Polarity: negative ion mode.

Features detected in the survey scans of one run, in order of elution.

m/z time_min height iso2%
481.349 17.72 3.0e1 -
910.745 17.72 2.4e1 -
939.688 17.72 2.3e1 -
629.467 17.73 7.5e1 -
1077.795 17.73 5.9e1 -
1069.798 17.73 5.7e1 -
776.565 17.73 4.5e1 -
943.734 17.73 3.9e1 -
1241.920 17.73 3.6e1 -
1056.773 17.73 3.3e1 -
1175.879 17.73 3.1e1 -
263.175 17.73 2.6e1 -
1095.818 17.73 2.5e1 -
1051.798 17.74 7.0e1 -
982.813 17.74 6.8e1 -
872.672 17.74 5.8e1 -
144.928 17.74 5.0e1 -
1115.858 17.74 4.6e1 -
1145.856 17.74 4.4e1 -
796.405 17.74 4.1e1 -
1339.004 17.74 3.9e1 -
874.661 17.74 3.0e1 -
655.509 17.75 6.6e1 -
1225.906 17.75 5.6e1 -
711.534 17.75 5.2e1 -
1253.921 17.75 4.1e1 -
1001.791 17.75 3.8e1 -
1213.907 17.75 3.7e1 -
813.429 17.76 5.1e1 -
953.787 17.76 5.1e1 -
1198.933 17.76 4.5e1 -
796.418 17.76 4.4e1 -
705.478 17.76 3.8e1 -
1025.802 17.76 3.2e1 -
764.576 17.76 3.2e1 -
777.565 17.76 3.0e1 -
945.702 17.76 2.9e1 -
889.689 17.77 7.0e1 -
437.348 17.77 6.7e1 -
1000.808 17.77 6.2e1 -
1146.875 17.77 3.5e1 -
1072.807 17.77 3.5e1 -
1234.841 17.77 3.5e1 -
1223.882 17.77 3.3e1 -
768.648 17.77 2.3e1 -
136.895 17.77 2.3e1 -
1043.803 17.77 2.3e1 -
102.933 17.77 1.4e1 -
1161.880 17.77 6.4e1 -
929.702 17.77 6.2e1 -
731.557 17.77 4.7e1 -
1143.850 17.77 4.5e1 -
1352.015 17.77 3.1e1 -
1104.855 17.78 6.2e1 -
996.774 17.78 4.6e1 -
1062.780 17.78 2.3e1 -
1014.811 17.79 3.4e1 -
671.638 17.83 7.6e1 -
760.573 17.83 5.1e1 -
304.876 17.83 4.8e1 -
163.933 17.84 5.9e1 -
344.869 17.86 4.6e1 -
138.912 17.87 4.0e1 -
782.529 17.87 3.4e1 -
129.883 17.88 3.8e1 -
243.813 17.89 5.4e1 -
172.875 17.89 4.6e1 -
123.908 17.89 3.7e1 -
103.923 17.90 7.1e1 -
128.883 17.90 7.0e1 -
170.876 17.90 6.5e1 -
187.865 17.90 6.4e1 -
515.687 17.90 5.0e1 -
414.761 17.90 5.0e1 -
208.846 17.91 3.3e1 -
445.750 17.91 2.9e1 -
186.880 17.91 2.7e1 -
165.846 17.91 2.5e1 -
455.774 17.91 2.5e1 -
738.563 17.91 2.4e1 -
690.625 17.91 2.2e1 -
297.835 17.92 7.5e1 -
699.635 17.92 6.1e1 -
379.787 17.92 5.4e1 -
515.696 17.92 4.5e1 -
138.912 17.92 4.2e1 -
362.796 17.92 4.1e1 -
299.825 17.92 3.9e1 -
112.989 17.92 3.9e1 -
706.634 17.92 3.9e1 -
117.936 17.92 2.7e1 -
369.767 17.92 2.6e1 -
449.732 17.92 2.4e1 -
470.701 17.92 2.3e1 -
734.553 17.92 2.3e1 -
560.695 17.93 6.0e1 -
508.726 17.93 5.1e1 -
527.704 17.93 4.6e1 -
347.798 17.93 4.1e1 -
679.627 17.93 3.4e1 -
802.573 17.93 3.4e1 -
493.734 17.93 3.4e1 -
629.659 17.93 2.9e1 -
657.641 17.93 2.9e1 -
689.634 17.94 4.4e1 -
451.734 17.94 3.8e1 -
576.658 17.94 3.1e1 -
326.837 17.94 3.0e1 -
378.782 17.94 3.0e1 -
188.940 17.94 2.6e1 -
132.874 17.94 1.6e1 -
658.657 17.95 6.2e1 -
784.575 17.95 3.8e1 -
377.801 17.95 3.6e1 -
655.650 17.95 3.2e1 -
114.950 17.95 2.2e1 -
611.722 17.95 6.3e1 -
681.642 17.95 4.5e1 -
742.582 17.95 3.8e1 -
215.875 17.95 3.2e1 -
775.582 17.95 3.0e1 -
497.730 17.95 2.9e1 -
190.882 17.95 2.8e1 -
796.558 17.95 2.8e1 -
903.509 17.95 2.7e1 -
526.720 17.95 2.7e1 -
330.797 17.95 2.6e1 -
835.559 17.95 2.5e1 -
130.891 17.95 2.3e1 -
481.724 17.95 2.0e1 -
206.979 17.95 1.8e1 -
537.715 17.96 6.8e1 -
759.576 17.96 5.8e1 -
539.724 17.96 4.1e1 -
278.855 17.96 2.9e1 -
670.645 17.96 2.4e1 -
259.877 17.96 2.2e1 -
623.653 17.96 2.0e1 -
652.648 17.97 4.3e1 -
512.740 17.97 2.8e1 -
146.887 17.97 2.8e1 -
118.944 17.97 1.8e1 -
318.797 17.97 1.5e1 -
683.651 17.98 5.8e1 -
130.894 17.98 3.4e1 -
848.544 17.98 1.7e1 -
687.643 17.99 6.2e1 -
533.724 17.99 4.2e1 -
833.566 17.99 3.1e1 -
742.591 17.99 3.0e1 -
542.712 17.99 2.6e1 -
674.633 17.99 2.5e1 -
760.570 17.99 2.5e1 -
346.800 17.99 2.4e1 -
171.880 17.99 2.4e1 -
567.730 17.99 2.2e1 -
637.652 17.99 2.0e1 -
634.650 17.99 1.5e1 -
671.648 18.00 7.4e1 69
290.805 18.00 4.9e1 -
703.636 18.00 4.4e1 -
524.717 18.00 2.4e1 -
129.939 18.00 1.2e1 -
804.574 18.00 4.5e1 -
376.801 18.00 2.9e1 -
693.611 18.00 2.6e1 -
433.727 18.00 1.6e1 -
408.792 18.01 6.1e1 -
261.875 18.01 3.6e1 -
756.576 18.01 3.4e1 -
675.640 18.01 2.8e1 -
338.868 18.01 2.4e1 -
621.650 18.01 2.3e1 -
574.708 18.01 2.0e1 -
145.883 18.01 1.6e1 -
364.806 18.02 6.3e1 -
496.720 18.02 6.2e1 -
788.569 18.02 4.6e1 -
761.630 18.02 4.1e1 -
771.587 18.02 3.6e1 -
116.930 18.02 2.9e1 -
856.523 18.02 2.3e1 -
418.790 18.02 2.1e1 -
697.623 18.03 3.0e1 -
644.653 18.03 2.6e1 -
571.726 18.03 2.5e1 -
353.865 18.03 1.8e1 -
601.711 18.03 1.4e1 -
828.529 18.03 1.4e1 -
823.557 18.03 1.3e1 -
525.725 18.04 7.5e1 -
642.651 18.04 5.8e1 -
539.716 18.04 3.6e1 -
718.635 18.04 3.3e1 -
790.579 18.04 3.1e1 -
715.637 18.04 1.9e1 -
775.570 18.04 1.9e1 -
558.712 18.04 1.8e1 -
186.883 18.04 1.8e1 -
336.865 18.05 6.8e1 -
833.558 18.05 3.4e1 -
535.736 18.05 2.2e1 -
661.605 18.05 1.3e1 -
804.566 18.06 2.9e1 -
492.719 18.06 2.9e1 -
190.876 18.06 2.5e1 -
758.578 18.06 1.7e1 -
671.643 18.06 7.4e1 -
639.671 18.06 2.0e1 -
235.937 18.06 1.4e1 -
337.860 18.06 1.2e1 -
435.723 18.07 3.6e1 -
526.721 18.07 1.8e1 -
744.566 18.07 1.6e1 -
480.732 18.08 3.6e1 -
728.602 18.08 2.1e1 -
347.792 18.08 2.0e1 -
621.674 18.08 2.0e1 -
717.664 18.08 1.5e1 -
606.677 18.08 1.0e1 -
613.680 18.09 4.3e1 -
409.798 18.09 2.0e1 -
146.888 18.09 1.5e1 -
100.935 18.09 1.3e1 -
176.858 18.09 1.1e1 -
336.859 18.10 5.4e1 -
572.707 18.10 2.7e1 -
605.686 18.10 2.4e1 -
701.616 18.10 2.0e1 -
818.524 18.10 8.1e0 -
640.645 18.11 2.7e1 -
116.933 18.11 2.5e1 -
128.934 18.11 1.0e1 -
610.661 18.12 1.1e1 -
448.753 18.12 9.0e0 -
364.806 18.12 4.3e1 -
843.528 18.12 2.0e1 -
469.780 18.13 5.1e1 -
137.012 18.13 5.0e1 -
162.936 18.13 1.7e1 -
150.920 18.13 1.5e1 -
105.938 18.13 1.4e1 -
291.802 18.13 1.2e1 -
744.556 18.13 9.1e0 -
152.898 18.14 3.0e1 -
291.810 18.14 1.5e1 -
456.753 18.14 1.4e1 -
605.663 18.15 1.9e1 -
190.881 18.15 1.8e1 -
101.943 18.15 1.1e1 -
317.809 18.16 7.1e0 -
420.796 18.17 2.9e1 -
560.697 18.17 1.1e1 -
659.619 18.17 9.1e0 -
554.728 18.18 2.8e1 -
459.758 18.18 2.1e1 -
305.863 18.18 1.8e1 -
116.933 18.18 1.6e1 -
188.936 18.18 1.3e1 -
425.804 18.18 1.1e1 -
638.679 18.18 2.0e1 -
661.631 18.18 7.1e0 -
103.924 18.19 2.4e1 -
716.655 18.19 1.9e1 -
340.847 18.20 1.1e1 -
298.829 18.20 9.1e0 -
419.802 18.20 8.8e0 -
152.901 18.21 3.0e1 -
656.701 18.21 1.8e1 -
375.805 18.21 1.8e1 -
599.720 18.21 1.6e1 -
358.808 18.21 9.2e0 -
613.703 18.22 1.6e1 -
319.808 18.22 1.0e1 -
100.955 18.23 1.0e1 -
129.887 18.24 1.5e1 -
162.936 18.24 7.5e0 -
509.712 18.24 7.1e0 -
570.708 18.24 4.9e1 -
435.732 18.24 1.3e1 -
363.776 18.24 1.1e1 -
150.914 18.24 1.0e1 -
621.664 18.24 6.1e0 -
642.652 18.25 2.0e1 -
206.979 18.25 1.5e1 -
626.653 18.26 8.1e0 -
492.725 18.27 1.1e1 -
259.884 18.27 1.0e1 -
156.893 18.27 9.1e0 -
215.877 18.28 1.1e1 -
465.779 18.29 9.1e0 -
230.873 18.29 8.1e0 -
186.887 18.30 1.0e1 -
683.643 18.30 9.1e0 -
313.818 18.30 6.1e0 -
424.774 18.30 1.8e1 -
654.671 18.30 1.3e1 -
162.932 18.30 1.1e1 -
521.730 18.30 1.1e1 -
580.689 18.30 9.1e0 -
332.806 18.31 1.3e1 -
375.797 18.31 1.1e1 -
308.862 18.31 1.1e1 -
568.732 18.31 8.1e0 -
215.862 18.31 7.9e0 -
116.931 18.32 2.0e1 -
642.631 18.32 1.3e1 -
150.920 18.32 9.4e0 -
174.879 18.33 2.5e1 -
671.647 18.33 1.8e1 -
615.713 18.33 1.5e1 -
336.797 18.33 7.9e0 -
162.990 18.34 1.3e1 -
218.874 18.35 3.4e1 -
262.868 18.35 3.4e1 -
469.789 18.35 2.1e1 -
100.937 18.35 6.6e0 -
494.728 18.35 6.1e0 -
161.898 18.36 8.5e0 -
105.937 18.36 1.2e1 -
305.865 18.36 1.1e1 -
533.708 18.36 7.1e0 -
523.723 18.36 7.1e0 -
118.949 18.36 5.1e0 -
759.576 18.37 7.2e0 -
206.975 18.38 1.5e1 -
638.652 18.38 1.3e1 -
146.893 18.38 1.2e1 -
178.975 18.38 1.1e1 -
188.944 18.38 9.1e0 -
264.870 18.38 8.1e0 -
470.794 18.38 6.1e0 -
134.991 18.39 1.4e1 -
100.959 18.39 1.0e1 -
174.885 18.40 2.5e1 -
334.800 18.40 2.3e1 -
435.743 18.40 6.1e0 -
196.892 18.40 6.1e0 -
115.923 18.40 5.8e0 -
537.714 18.41 1.2e1 -
456.775 18.41 7.1e0 -
582.718 18.41 6.1e0 -
453.801 18.42 2.4e1 -
117.933 18.42 7.8e0 -
173.872 18.43 4.0e1 -
160.896 18.43 1.7e1 -
171.877 18.43 8.6e0 -
350.854 18.44 7.8e0 -
615.709 18.45 1.2e1 -
161.898 18.45 9.1e0 -
162.899 18.46 1.9e1 -
183.016 18.46 1.5e1 -
164.899 18.46 1.1e1 -
156.894 18.46 9.1e0 -
174.882 18.47 1.9e1 -
150.923 18.47 1.2e1 -
146.897 18.47 8.5e0 -
136.916 18.47 8.1e0 -
263.874 18.48 4.3e1 -
453.791 18.48 1.6e1 -
206.980 18.51 1.9e1 -
352.859 18.51 1.8e1 -
162.987 18.51 1.4e1 -
379.789 18.52 1.1e1 -
100.932 18.52 8.0e0 -
408.806 18.52 7.1e0 -
129.890 18.53 1.2e1 -
145.935 18.54 1.2e1 -
554.728 18.54 7.1e0 -
118.942 18.54 5.1e0 -
388.788 18.54 6.1e0 -
156.893 18.55 1.4e1 -
137.012 18.56 5.1e1 -
206.977 18.56 2.1e1 -
136.914 18.56 8.1e0 -
172.875 18.56 7.1e0 -
103.950 18.56 5.1e0 -
115.925 18.57 6.1e0 -
117.936 18.58 9.9e0 -
144.945 18.58 8.1e0 -
104.930 18.58 7.1e0 -
456.777 18.58 6.1e0 -
190.933 18.59 4.1e1 -
336.866 18.59 1.9e1 -
537.725 18.59 7.1e0 -
459.746 18.60 8.1e0 -
150.917 18.61 1.2e1 -
118.996 18.61 9.1e0 -
173.877 18.62 4.3e1 -
162.985 18.62 1.9e1 -
172.877 18.64 7.1e0 -
164.897 18.64 7.1e0 -
160.900 18.65 1.1e1 -
162.898 18.65 1.8e1 -
115.923 18.67 6.1e0 -
152.901 18.69 1.5e1 -
159.898 18.69 1.2e1 -
570.710 18.70 8.1e0 -
217.864 18.71 3.1e1 -
263.873 18.71 2.8e1 -
